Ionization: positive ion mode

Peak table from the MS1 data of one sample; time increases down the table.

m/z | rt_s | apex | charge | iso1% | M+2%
201.017 | 445 | 1.8e1 | - | - | -
112.522 | 445 | 6.1e0 | - | - | -
129.953 | 445 | 7.1e0 | - | - | -
145.934 | 446 | 1.4e1 | - | - | -
102.092 | 447 | 2.3e1 | - | - | -
158.004 | 447 | 1.4e1 | - | - | -
182.989 | 448 | 2.0e1 | - | - | -
113.013 | 448 | 9.1e0 | - | - | -
114.974 | 449 | 8.4e0 | - | - | -
100.014 | 449 | 8.1e0 | - | - | -
147.118 | 449 | 2.6e1 | - | - | -
111.520 | 449 | 1.3e1 | - | - | -
142.961 | 449 | 1.3e1 | - | - | -
126.957 | 449 | 1.0e1 | - | - | -
117.935 | 449 | 9.1e0 | - | - | -
100.510 | 450 | 2.3e1 | - | - | -
258.893 | 450 | 1.6e1 | - | - | -
283.068 | 451 | 1.2e1 | - | - | -
145.927 | 451 | 1.1e1 | - | - | -
112.521 | 451 | 6.1e0 | - | - | -
101.010 | 451 | 5.1e0 | - | - | -
169.977 | 452 | 1.8e1 | - | - | -
386.182 | 452 | 9.1e0 | - | - | -
137.991 | 452 | 5.9e0 | - | - | -
266.063 | 453 | 4.9e1 | - | - | -
307.093 | 453 | 4.8e1 | - | - | -
366.152 | 453 | 4.8e1 | - | - | -
143.962 | 453 | 2.0e1 | - | - | -
714.411 | 454 | 3.9e1 | - | - | -
149.131 | 454 | 3.1e1 | - | - | -
135.117 | 454 | 8.1e0 | - | - | -
267.068 | 454 | 2.2e1 | - | - | -
156.970 | 454 | 1.3e1 | - | - | -
114.975 | 454 | 1.1e1 | - | - | -
323.088 | 455 | 2.7e1 | - | - | -
165.129 | 455 | 2.4e1 | - | - | -
111.524 | 455 | 1.2e1 | - | - | -
142.982 | 455 | 1.0e1 | - | - | -
143.967 | 455 | 1.1e1 | - | - | -
716.440 | 455 | 8.1e0 | - | - | -
275.904 | 455 | 7.1e0 | - | - | -
117.968 | 456 | 7.1e0 | - | - | -
159.962 | 456 | 1.3e1 | - | - | -
223.988 | 456 | 6.1e0 | - | - | -
112.018 | 457 | 3.6e1 | - | - | -
149.135 | 457 | 2.4e1 | - | - | -
385.165 | 458 | 3.0e1 | - | - | -
307.088 | 458 | 3.3e1 | - | - | -
354.247 | 458 | 1.2e1 | - | - | -
199.992 | 458 | 7.1e0 | - | - | -
110.019 | 459 | 2.8e1 | - | - | -
119.087 | 459 | 2.3e1 | - | - | -
273.084 | 459 | 2.1e1 | - | - | -
601.336 | 459 | 1.8e1 | - | - | -
137.133 | 459 | 2.4e1 | - | - | -
135.120 | 459 | 1.7e1 | - | - | -
112.524 | 459 | 7.5e0 | - | - | -
130.003 | 459 | 6.1e0 | - | - | -
105.074 | 460 | 1.3e1 | - | - | -
109.103 | 460 | 6.8e0 | - | - | -
271.089 | 460 | 4.5e1 | - | - | -
483.247 | 460 | 2.9e1 | - | - | -
111.519 | 461 | 1.1e1 | - | - | -
197.159 | 461 | 4.7e1 | - | - | -
139.988 | 462 | 1.6e1 | - | - | -
105.070 | 462 | 9.1e0 | - | - | -
258.894 | 462 | 9.1e0 | - | - | -
115.969 | 463 | 2.0e1 | - | - | -
111.983 | 463 | 2.6e1 | - | - | -
158.000 | 463 | 1.3e1 | - | - | -
113.015 | 463 | 8.1e0 | - | - | -
485.250 | 464 | 1.1e1 | - | - | -
133.104 | 464 | 1.9e1 | - | - | -
143.961 | 464 | 1.3e1 | - | - | -
140.998 | 464 | 7.0e0 | - | - | -
162.137 | 465 | 2.5e1 | - | - | -
100.011 | 465 | 7.1e0 | - | - | -
126.966 | 465 | 6.1e0 | - | - | -
107.088 | 465 | 6.1e0 | - | - | -
171.998 | 466 | 2.2e1 | - | - | -
139.988 | 466 | 2.1e1 | - | - | -
113.018 | 468 | 8.3e0 | - | - | -
182.988 | 469 | 2.2e1 | - | - | -
112.518 | 469 | 1.4e1 | - | - | -
102.093 | 469 | 2.2e1 | - | - | -
111.521 | 470 | 1.3e1 | - | - | -
117.961 | 470 | 1.0e1 | - | - | -
185.991 | 470 | 7.1e0 | - | - | -
241.888 | 470 | 1.7e1 | - | - | -
143.968 | 470 | 1.3e1 | - | - | -
184.994 | 470 | 1.2e1 | - | - | -
169.981 | 471 | 1.7e1 | - | - | -
139.026 | 471 | 7.1e0 | - | - | -
128.955 | 471 | 5.1e1 | - | - | -
171.994 | 471 | 1.7e1 | - | - | -
140.995 | 471 | 1.1e1 | - | - | -
153.978 | 472 | 5.1e0 | - | - | -
115.967 | 473 | 2.5e1 | - | - | -
145.932 | 473 | 1.6e1 | - | - | -
182.985 | 475 | 2.5e1 | - | - | -
111.985 | 475 | 2.2e1 | - | - | -
139.992 | 475 | 1.7e1 | - | - | -
102.014 | 476 | 7.5e0 | - | - | -
117.933 | 476 | 1.1e1 | - | - | -
208.952 | 477 | 6.1e0 | - | - | -
100.511 | 477 | 1.9e1 | - | - | -
165.984 | 477 | 9.1e0 | - | - | -
124.958 | 478 | 9.1e0 | - | - | -
176.975 | 478 | 8.1e0 | - | - | -
111.985 | 479 | 2.5e1 | - | - | -
112.015 | 480 | 4.1e1 | - | - | -
113.015 | 480 | 1.4e1 | - | - | -
126.958 | 480 | 9.1e0 | - | - | -
111.522 | 481 | 1.6e1 | - | - | -
159.972 | 482 | 1.7e1 | - | - | -
258.890 | 482 | 1.2e1 | - | - | -
115.965 | 483 | 2.2e1 | - | - | -
185.983 | 484 | 8.1e0 | - | - | -
156.969 | 485 | 7.1e0 | - | - | -
143.960 | 486 | 1.5e1 | - | - | -
142.964 | 486 | 1.0e1 | - | - | -
112.517 | 486 | 1.3e1 | - | - | -
127.975 | 486 | 6.1e0 | - | - | -
102.010 | 487 | 7.1e0 | - | - | -
117.962 | 487 | 1.1e1 | - | - | -
111.982 | 488 | 2.5e1 | - | - | -
140.992 | 488 | 1.2e1 | - | - | -
139.985 | 488 | 2.2e1 | - | - | -
140.997 | 488 | 1.0e1 | - | - | -
100.011 | 488 | 9.1e0 | - | - | -
148.977 | 489 | 6.1e0 | - | - | -
241.889 | 489 | 2.1e1 | - | - | -
102.091 | 490 | 1.6e1 | - | - | -
158.005 | 491 | 1.8e1 | - | - | -
111.516 | 491 | 1.4e1 | - | - | -
158.001 | 491 | 1.3e1 | - | - | -
112.961 | 492 | 2.4e1 | - | - | -
159.971 | 492 | 1.5e1 | - | - | -
142.965 | 492 | 1.2e1 | - | - | -
176.973 | 492 | 7.1e0 | - | - | -
241.885 | 492 | 1.8e1 | - | - | -
263.871 | 493 | 6.2e0 | - | - | -
113.015 | 494 | 9.1e0 | - | - | -
130.004 | 494 | 6.5e0 | - | - | -
114.970 | 496 | 1.2e1 | - | - | -
115.964 | 496 | 2.3e1 | - | - | -
228.201 | 497 | 2.0e1 | - | - | -
102.094 | 497 | 1.5e1 | - | - | -
117.938 | 497 | 1.6e1 | - | - | -
113.018 | 498 | 8.6e0 | - | - | -
145.932 | 498 | 1.3e1 | - | - | -
142.961 | 498 | 1.0e1 | - | - | -
169.986 | 499 | 2.1e1 | - | - | -
137.984 | 499 | 1.0e1 | - | - | -
111.986 | 500 | 2.6e1 | - | - | -
186.956 | 500 | 4.6e1 | - | - | -
154.997 | 502 | 2.9e1 | - | - | -
114.973 | 502 | 1.2e1 | - | - | -
100.013 | 503 | 8.1e0 | - | - | -
140.996 | 503 | 1.2e1 | - | - | -
143.963 | 504 | 1.6e1 | - | - | -
185.992 | 504 | 1.1e1 | - | - | -
139.991 | 505 | 2.6e1 | - | - | -
158.002 | 505 | 1.6e1 | - | - | -
110.518 | 505 | 6.9e0 | - | - | -
129.955 | 505 | 6.1e0 | - | - | -
182.986 | 506 | 2.6e1 | - | - | -
102.093 | 506 | 1.8e1 | - | - | -
117.959 | 507 | 1.1e1 | - | - | -
117.932 | 507 | 1.0e1 | - | - | -
156.971 | 508 | 1.7e1 | - | - | -
113.015 | 508 | 1.0e1 | - | - | -
126.966 | 509 | 5.4e0 | - | - | -
149.953 | 509 | 1.0e1 | - | - | -
115.968 | 510 | 2.7e1 | - | - | -
184.982 | 510 | 1.4e1 | - | - | -
256.916 | 510 | 6.1e0 | - | - | -
145.934 | 511 | 1.3e1 | - | - | -
155.988 | 511 | 6.5e0 | - | - | -
201.005 | 512 | 1.3e1 | - | - | -
303.888 | 512 | 1.5e1 | - | - | -
169.979 | 513 | 1.5e1 | - | - | -
112.516 | 514 | 1.1e1 | - | - | -
236.933 | 514 | 1.0e1 | - | - | -
143.958 | 515 | 1.9e1 | - | - | -
113.016 | 515 | 1.3e1 | - | - | -
241.889 | 515 | 2.3e1 | - | - | -
140.995 | 515 | 1.5e1 | - | - | -
117.934 | 516 | 8.1e0 | - | - | -
171.992 | 517 | 1.4e1 | - | - | -
112.515 | 517 | 9.9e0 | - | - | -
158.003 | 517 | 1.3e1 | - | - | -
117.958 | 518 | 8.1e0 | - | - | -
130.011 | 519 | 6.3e0 | - | - | -
176.976 | 519 | 5.1e0 | - | - | -
159.967 | 519 | 1.6e1 | - | - | -
112.962 | 522 | 2.4e1 | - | - | -
199.987 | 522 | 1.1e1 | - | - | -
185.994 | 522 | 1.2e1 | - | - | -
125.970 | 522 | 6.7e0 | - | - | -
